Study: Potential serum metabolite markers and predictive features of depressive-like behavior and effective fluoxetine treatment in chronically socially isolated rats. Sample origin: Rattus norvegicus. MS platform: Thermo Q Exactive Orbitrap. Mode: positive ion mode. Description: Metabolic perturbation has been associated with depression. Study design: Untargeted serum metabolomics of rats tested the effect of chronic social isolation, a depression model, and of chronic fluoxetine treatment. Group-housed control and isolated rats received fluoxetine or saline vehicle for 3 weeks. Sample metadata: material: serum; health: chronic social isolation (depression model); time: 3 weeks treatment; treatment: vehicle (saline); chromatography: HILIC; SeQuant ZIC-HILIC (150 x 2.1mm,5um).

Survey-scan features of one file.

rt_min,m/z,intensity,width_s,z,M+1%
3.18,240.140,2.5e5,16,-,-
3.18,127.053,2.5e5,20,-,-
3.18,103.053,2.4e5,29,-,-
3.18,185.120,2.4e5,29,-,-
3.18,114.010,2.4e5,23,-,-
3.18,67.054,2.3e5,10,-,-
3.18,182.036,2.3e5,23,-,-
3.18,91.950,2.1e5,23,-,-
3.18,141.070,2.1e5,33,-,-
3.18,138.009,1.8e5,16,-,-
3.23,721.210,1.6e6,13,1,36
3.23,475.190,9.9e5,23,1,35
3.23,238.059,8.8e5,29,-,-
3.23,149.015,3.4e5,29,-,-
3.23,719.193,3.4e5,26,-,-
3.23,152.061,3.2e5,26,-,-
3.23,240.055,3.0e5,29,-,-
3.23,77.037,1.9e5,23,-,-
3.29,100.075,1.5e6,29,-,-
3.29,587.174,1.0e6,13,-,-
3.29,264.053,4.4e5,16,-,-
3.34,61.040,1.1e6,13,-,-
3.34,137.046,7.4e5,13,-,-
3.40,152.070,4.0e5,10,-,-
3.40,375.209,2.1e5,16,-,-
3.40,174.127,1.6e5,29,-,-
3.40,224.055,1.5e5,19,-,-
3.45,640.440,1.2e6,13,1,43
3.45,184.060,3.8e5,16,-,-
3.45,227.102,3.7e5,16,-,-
3.45,170.117,3.6e5,22,-,-
3.45,267.133,2.8e5,10,-,-
3.45,204.086,2.4e5,16,-,-
3.45,208.096,1.2e5,22,-,-
3.45,122.027,1.0e5,29,-,-
3.45,139.119,5.7e4,26,-,-
3.50,61.042,1.6e6,13,-,-
3.50,61.043,7.0e5,16,-,-
3.50,61.034,6.7e5,10,-,-
3.50,102.062,4.6e5,13,-,-
3.50,250.459,2.1e5,16,-,-
3.50,166.086,7.0e4,22,-,-
3.56,103.063,1.5e6,16,-,-
3.56,224.094,1.4e6,16,-,-
3.56,284.330,8.3e5,13,-,-
3.56,138.994,4.8e5,19,-,-
3.56,248.083,4.6e5,19,-,-
3.56,224.101,3.8e5,10,-,-
3.56,219.174,3.1e5,29,-,-
3.56,270.314,2.0e5,13,-,-
3.56,178.041,1.8e5,19,-,-
3.56,194.117,1.7e5,22,-,-
3.56,123.085,1.7e5,26,-,-
3.56,272.258,1.4e5,16,-,-
3.56,124.039,6.7e4,19,-,-
3.61,165.046,1.3e6,13,-,-
3.61,665.147,1.0e6,13,-,-
3.61,225.081,8.4e5,13,-,-
3.61,141.010,7.4e5,13,-,-
3.61,153.070,6.3e5,16,-,-
3.61,140.026,5.8e5,13,-,-
3.61,167.007,5.4e5,16,-,-
3.61,129.070,5.3e5,16,-,-
3.61,154.077,3.8e5,13,-,-
3.61,153.027,3.2e5,13,-,-
3.61,116.061,2.9e5,13,-,-
3.61,402.130,2.6e5,29,-,-
3.61,143.085,2.4e5,16,-,-
3.61,143.007,2.3e5,13,-,-
3.61,140.991,1.6e5,19,-,-
3.61,118.122,7.9e4,26,-,-
3.61,404.127,6.9e4,22,-,-
3.66,121.028,1.7e6,13,-,-
3.66,253.048,9.7e5,19,-,-
3.66,139.050,9.2e5,16,-,-
3.66,196.060,8.8e5,13,-,-
3.66,325.226,7.6e5,13,-,-
3.66,104.107,7.5e5,19,-,-
3.66,363.209,5.9e5,13,-,-
3.66,342.335,2.9e5,16,-,-
3.66,366.336,1.9e5,19,-,-
3.66,134.060,1.6e5,13,-,-
3.66,328.320,1.3e5,22,-,-
3.66,334.237,1.3e5,22,-,-
3.66,83.068,1.2e5,22,-,-
3.66,114.091,1.2e5,29,-,-
3.66,164.070,7.8e4,16,-,-
3.72,151.061,6.9e5,19,-,-
3.72,244.027,3.7e5,13,-,-
3.72,144.065,3.0e5,26,-,-
3.72,102.091,1.1e5,32,-,-
3.77,256.299,7.6e5,13,-,-
3.77,150.055,2.7e5,29,-,-
3.82,148.042,6.6e5,16,-,-
3.82,149.071,2.6e5,20,-,-
3.88,100.075,1.6e6,29,-,-
3.88,221.083,6.3e5,16,-,-
3.88,118.065,4.7e5,26,-,-
3.88,221.066,4.1e5,13,-,-
3.88,122.096,3.1e5,29,-,-
